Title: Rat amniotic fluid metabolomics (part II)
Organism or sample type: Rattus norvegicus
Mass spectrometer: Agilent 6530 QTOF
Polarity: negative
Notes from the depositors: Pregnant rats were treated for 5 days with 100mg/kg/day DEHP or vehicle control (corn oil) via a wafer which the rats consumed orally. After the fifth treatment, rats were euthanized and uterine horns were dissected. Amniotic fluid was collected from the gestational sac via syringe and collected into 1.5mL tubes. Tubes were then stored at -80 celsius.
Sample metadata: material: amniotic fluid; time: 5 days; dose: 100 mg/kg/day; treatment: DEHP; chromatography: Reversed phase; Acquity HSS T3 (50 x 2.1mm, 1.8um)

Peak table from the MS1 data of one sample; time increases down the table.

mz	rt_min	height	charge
561.107	3.55	1.2e3	1
323.022	3.56	2.7e3	-
251.080	3.56	1.2e3	-
498.142	3.56	1.2e3	-
709.163	3.56	1.1e3	-
145.051	3.56	4.2e3	-
335.035	3.56	3.3e3	-
219.106	3.56	2.5e3	-
481.095	3.56	1.5e3	-
655.224	3.57	4.4e3	1
499.134	3.57	3.2e3	1
659.215	3.57	2.0e3	1
841.304	3.57	1.9e3	1
135.030	3.57	1.8e3	-
483.091	3.57	1.7e3	1
249.086	3.57	1.7e3	-
325.015	3.57	1.6e3	-
559.109	3.57	1.5e3	-
717.188	3.57	1.5e3	1
434.145	3.57	1.5e3	-
550.095	3.57	1.1e3	-
702.145	3.57	1.0e3	1
710.170	3.57	9.8e2	-
651.203	3.58	4.5e3	1
493.119	3.58	4.0e3	1
489.108	3.58	3.5e3	1
301.065	3.58	3.4e3	1
870.258	3.58	2.6e3	1
877.275	3.58	2.0e3	1
405.223	3.58	2.0e3	-
841.300	3.58	1.9e3	1
144.066	3.58	1.6e3	-
868.261	3.58	1.6e3	1
875.277	3.58	1.5e3	1
883.291	3.58	1.4e3	1
204.214	3.58	1.2e3	-
881.286	3.58	1.2e3	-
839.309	3.58	1.2e3	1
549.090	3.58	1.2e3	-
715.178	3.58	1.0e3	-
551.090	3.58	9.5e2	-
421.216	3.58	9.3e2	-
649.208	3.59	3.3e3	1
265.035	3.59	2.5e3	-
409.344	3.59	1.3e3	-
99.045	3.59	1.1e3	-
711.165	3.59	1.0e3	-
240.078	3.60	4.5e3	-
497.140	3.60	3.6e3	-
487.112	3.60	3.0e3	1
492.125	3.60	1.9e3	-
307.070	3.60	1.2e3	-
428.180	3.60	9.4e2	-
346.089	3.60	9.3e2	-
346.095	3.61	9.8e2	-
329.028	3.61	1.5e3	-
300.072	3.61	1.3e3	-
315.093	3.61	1.2e3	-
403.020	3.61	9.6e2	-
391.004	3.61	9.3e2	-
401.027	3.62	1.9e3	-
341.051	3.63	1.6e3	-
239.008	3.63	1.5e3	-
253.061	3.63	9.7e2	-
89.025	3.64	2.9e3	-
293.061	3.64	1.1e3	-
331.020	3.64	1.1e3	-
407.043	3.64	9.6e2	-
217.030	3.64	9.3e2	-
382.101	3.65	5.1e3	-
146.982	3.65	2.8e3	-
201.039	3.65	1.3e3	-
161.045	3.66	1.6e3	-
197.023	3.66	1.6e3	-
310.114	3.66	1.2e3	-
207.053	3.66	1.2e3	-
157.011	3.67	2.7e3	-
215.032	3.67	2.2e3	-
458.178	3.67	9.6e2	-
304.916	3.68	1.0e3	-
178.976	3.76	1.3e3	-
232.916	3.76	1.4e3	-
131.072	3.79	9.9e2	-
197.025	3.81	1.3e3	-
249.035	3.81	2.1e3	-
422.114	3.84	1.5e3	-
473.194	3.86	3.3e3	1
308.136	3.86	2.3e3	-
286.093	3.86	1.7e3	-
437.216	3.86	1.6e3	-
318.001	3.86	1.4e3	-
310.929	3.86	1.4e3	-
248.962	3.87	1.8e3	-
316.004	3.87	1.6e3	-
332.099	3.87	1.5e3	-
191.020	3.88	1.6e3	-
207.049	3.89	9.4e2	-
196.059	3.90	1.1e3	-
136.863	3.93	9.3e2	-
238.933	3.97	1.1e3	-
232.913	3.98	1.2e3	-
197.023	4.00	1.5e3	-
235.925	4.02	1.1e3	-
304.914	4.04	1.4e3	-
378.917	4.04	9.3e2	-
196.061	4.05	1.7e3	-
207.930	4.05	1.2e3	-
137.024	4.05	1.2e3	-
190.054	4.06	1.2e3	-
197.023	4.11	1.4e3	-
207.050	4.11	1.1e3	-
218.977	4.12	9.4e2	-
284.125	4.15	3.5e3	1
102.957	4.17	2.4e3	-
215.033	4.18	1.4e3	-
199.057	4.20	1.3e3	-
158.082	4.21	1.5e3	-
222.077	4.22	2.2e3	-
232.917	4.22	1.1e3	-
199.054	4.26	1.5e3	-
203.082	4.27	1.7e3	-
254.081	4.28	1.7e3	-
218.104	4.28	1.7e3	-
265.030	4.29	3.0e3	-
348.167	4.29	9.4e2	-
259.013	4.31	5.0e3	1
343.072	4.31	1.2e3	-
349.091	4.31	1.1e3	-
349.088	4.32	1.4e3	-
394.987	4.32	9.6e2	-
241.069	4.32	2.6e3	-
327.001	4.32	2.4e3	-
316.966	4.32	1.1e3	-
131.063	4.35	1.7e3	-
145.043	4.37	2.8e3	1
248.971	4.37	1.6e3	-
181.015	4.37	1.2e3	-
281.107	4.43	2.5e3	-
248.966	4.47	1.5e3	-
343.085	4.47	1.4e3	-
342.087	4.48	4.7e3	-
967.004	4.48	1.5e3	1
161.047	4.56	1.3e3	-
317.087	4.56	1.0e3	-
203.002	4.57	2.0e3	-
215.033	4.57	1.3e3	-
281.111	4.57	3.7e3	1
310.931	4.58	2.2e3	-
130.963	4.61	1.2e3	-
182.046	4.62	1.1e3	-
232.916	4.63	1.4e3	-
191.022	4.63	1.2e3	-
178.976	4.64	1.6e3	-
138.056	4.65	1.8e3	-
136.862	4.67	9.5e2	-
265.030	4.68	4.3e3	-
394.989	4.68	1.0e3	-
241.069	4.69	2.8e3	-
85.066	4.69	1.3e3	-
160.842	4.70	1.1e3	-
162.840	4.70	9.5e2	-
225.048	4.71	1.3e3	-
339.057	4.71	1.2e3	-
316.972	4.71	1.2e3	-
479.046	4.71	9.3e2	-
343.071	4.72	3.3e3	1
327.001	4.72	3.1e3	-
411.059	4.72	1.6e3	-
333.027	4.72	1.5e3	-
255.000	4.72	1.5e3	-
339.062	4.72	1.3e3	-
427.128	4.72	1.0e3	-
349.088	4.72	2.4e3	-
162.837	4.72	1.0e3	-
189.011	4.74	3.4e3	-
330.095	4.74	1.0e3	-
165.021	4.75	1.1e3	-
248.979	4.77	1.8e3	-
246.039	4.79	1.3e3	-
236.010	4.79	1.0e3	-
214.032	4.81	1.0e3	-
191.018	4.82	1.1e3	-
188.035	4.88	3.7e3	-
121.029	4.92	1.1e3	-
304.913	4.97	1.3e3	-
300.107	4.98	1.2e3	-
136.864	4.99	1.1e3	-
300.903	4.99	9.5e2	-
303.108	5.02	1.0e3	-
315.096	5.03	2.8e3	-
230.103	5.06	2.0e3	-
191.019	5.07	1.4e3	-
146.982	5.07	1.3e3	-
197.029	5.09	1.4e3	-
235.925	5.10	1.1e3	-
261.103	5.23	3.8e3	-
207.050	5.26	1.1e3	-
967.004	5.27	1.4e3	-
273.012	5.29	3.1e3	-
130.087	5.29	1.5e3	-
402.970	5.29	1.0e3	-
249.051	5.30	2.8e3	-
262.909	5.30	1.1e3	-
334.982	5.31	2.9e3	-
359.034	5.31	2.3e3	-
340.999	5.31	1.1e3	-
222.016	5.31	9.6e2	-
256.967	5.32	2.0e3	-
222.014	5.32	1.2e3	-
202.072	5.32	1.1e3	-
324.953	5.32	9.6e2	-
347.114	5.34	9.8e2	-
178.976	5.37	1.9e3	-
197.017	5.42	1.0e3	-
136.863	5.42	9.6e2	-
242.013	5.43	1.8e3	-
248.113	5.47	1.1e3	-
131.071	5.49	5.1e3	1
199.056	5.49	1.6e3	-
191.020	5.50	1.1e3	-
448.946	5.52	1.1e3	-
270.938	5.52	9.5e2	-
280.966	5.53	1.4e3	-
175.959	5.53	1.0e3	-
192.066	5.60	2.2e3	-
151.040	5.64	1.2e3	-
479.114	5.65	1.3e3	1
371.126	5.65	9.3e2	-
166.924	5.66	1.6e3	-
304.914	5.67	1.4e3	-
215.032	5.69	1.1e3	-
191.020	5.72	1.0e3	-
159.066	5.72	1.5e3	-
982.995	5.74	1.5e3	-
957.970	5.74	1.3e3	-
248.959	5.77	1.7e3	-
188.092	5.78	3.2e3	1
332.125	5.79	2.1e3	-
197.023	5.87	1.2e3	-
213.980	5.88	1.1e3	-
191.019	5.88	1.0e3	-
136.862	5.97	1.1e3	-
215.035	6.02	1.0e3	-
378.918	6.03	1.1e3	-
238.931	6.07	9.7e2	-
130.963	6.12	1.3e3	-
197.025	6.12	1.3e3	-
189.113	6.12	1.1e3	-
191.023	6.12	1.1e3	-
131.071	6.13	5.0e3	-
311.067	6.26	1.4e3	-
158.082	6.27	2.1e3	-
279.057	6.27	1.2e3	-
215.032	6.31	1.0e3	-
131.071	6.35	5.1e3	-
397.106	6.37	2.0e3	1
429.116	6.37	2.0e3	1
238.931	6.37	9.6e2	-
199.055	6.37	9.4e2	-
197.025	6.42	1.1e3	-
146.981	6.44	1.1e3	-
249.087	6.47	4.4e3	1
178.973	6.50	1.2e3	-
189.044	6.56	1.2e3	-
413.122	6.61	3.5e3	1
283.133	6.61	2.8e3	1
481.109	6.61	1.0e3	-
239.142	6.61	9.6e2	-
381.111	6.62	2.2e3	-
403.093	6.63	1.4e3	-
283.083	6.68	1.4e3	-
235.925	6.68	1.1e3	-
215.033	6.68	1.1e3	-
372.901	6.68	9.4e2	-
300.902	6.69	1.0e3	-
273.093	6.71	1.3e3	-
172.098	6.80	1.8e3	-
207.052	6.82	1.0e3	-
967.004	6.86	1.4e3	-
197.023	6.88	1.3e3	-
238.931	6.92	1.1e3	-
192.066	6.93	1.6e3	-
138.019	6.99	1.4e3	-
199.014	6.99	1.3e3	-
268.066	7.00	9.5e2	-
175.959	7.01	1.0e3	-
233.042	7.02	1.2e3	-
164.928	7.03	4.7e3	-
232.915	7.07	1.9e3	-
310.931	7.08	2.1e3	-
215.032	7.18	1.2e3	-
130.087	7.18	1.3e3	-
207.050	7.20	9.8e2	-
102.957	7.27	2.9e3	-
378.916	7.28	9.8e2	-
378.919	7.33	1.0e3	-
363.138	7.37	1.1e3	-
204.066	7.38	2.2e3	-
435.104	7.40	1.6e3	-
429.087	7.41	1.9e3	-
403.094	7.42	1.9e3	1
497.075	7.43	9.6e2	-
208.060	7.45	1.1e3	-
222.990	7.47	1.3e3	-
207.931	7.48	1.3e3	-
248.961	7.58	2.1e3	-
175.959	7.58	1.0e3	-
310.930	7.58	2.2e3	-
559.156	7.62	2.7e3	1
569.185	7.62	1.3e3	-
421.136	7.63	2.1e3	-
411.107	7.63	1.1e3	-
375.133	7.64	1.1e3	-
145.930	7.64	9.7e2	-
181.013	7.65	1.3e3	-
235.925	7.65	1.0e3	-
378.917	7.66	1.1e3	-
374.222	7.68	4.8e3	1
170.943	7.71	9.3e2	-
186.113	7.72	2.1e3	-
180.973	7.80	3.4e3	-
235.926	7.80	9.4e2	-
104.954	7.82	1.1e3	-
92.928	7.85	1.1e3	-
238.931	7.85	1.1e3	-
235.924	7.85	9.5e2	-
207.052	7.86	9.8e2	-
152.980	7.90	9.5e2	-
207.932	7.93	1.2e3	-
377.137	7.95	1.0e3	-
130.963	7.98	1.1e3	-
215.032	8.02	9.9e2	-
197.021	8.03	9.7e2	-
232.915	8.04	2.0e3	-
378.919	8.06	1.1e3	-
157.012	8.08	9.7e2	-
205.014	8.09	1.4e3	-
190.928	8.10	1.3e3	-
235.924	8.11	1.1e3	-
136.862	8.13	1.1e3	-
190.930	8.13	9.6e2	-
361.037	8.15	1.7e3	-
269.010	8.16	3.6e3	1
258.981	8.18	1.7e3	-
391.136	8.18	1.3e3	-
205.012	8.18	2.9e3	-
297.038	8.18	1.7e3	-
194.983	8.19	2.1e3	-
269.130	8.20	1.1e3	-
166.924	8.23	2.1e3	-
207.930	8.23	1.3e3	-
256.955	8.25	9.5e2	-
195.062	8.26	9.7e2	-
178.975	8.28	1.8e3	-
235.925	8.28	1.1e3	-
378.917	8.30	9.7e2	-
744.373	8.36	2.0e3	2
161.048	8.37	9.6e2	-
171.065	8.38	3.2e3	1
130.962	8.39	1.1e3	-
304.914	8.40	1.6e3	-
221.945	8.40	9.8e2	-
159.102	8.42	2.2e3	-
258.979	8.43	1.2e3	-
300.903	8.43	1.0e3	-
488.227	8.45	1.2e3	1
456.199	8.46	1.4e3	-
611.068	8.47	1.5e3	-
533.052	8.47	1.5e3	1
549.097	8.47	1.5e3	1
472.083	8.48	9.7e2	-
406.093	8.48	1.3e3	-
459.123	8.48	1.2e3	-
833.194	8.48	1.2e3	-
843.216	8.49	4.5e3	1
476.095	8.49	3.5e3	-
765.199	8.49	1.5e3	1
772.222	8.49	1.2e3	-
774.212	8.49	1.1e3	-
782.247	8.50	3.4e3	-
392.143	8.50	1.1e3	-
467.065	8.50	9.3e2	-
779.241	8.51	1.5e3	-
547.162	8.51	1.1e3	-
239.144	8.52	4.9e3	-
894.312	8.52	3.2e3	2
445.062	8.52	2.4e3	1
443.105	8.52	1.9e3	-
710.251	8.52	1.6e3	2
435.163	8.52	1.6e3	1
744.243	8.52	1.2e3	2
383.284	8.52	1.1e3	-
729.230	8.52	1.1e3	1
479.111	8.52	1.1e3	-
509.973	8.52	9.9e2	-
391.139	8.53	4.7e3	-
505.977	8.53	3.2e3	1
569.146	8.53	2.3e3	1
831.228	8.53	2.3e3	-
471.008	8.53	1.5e3	-
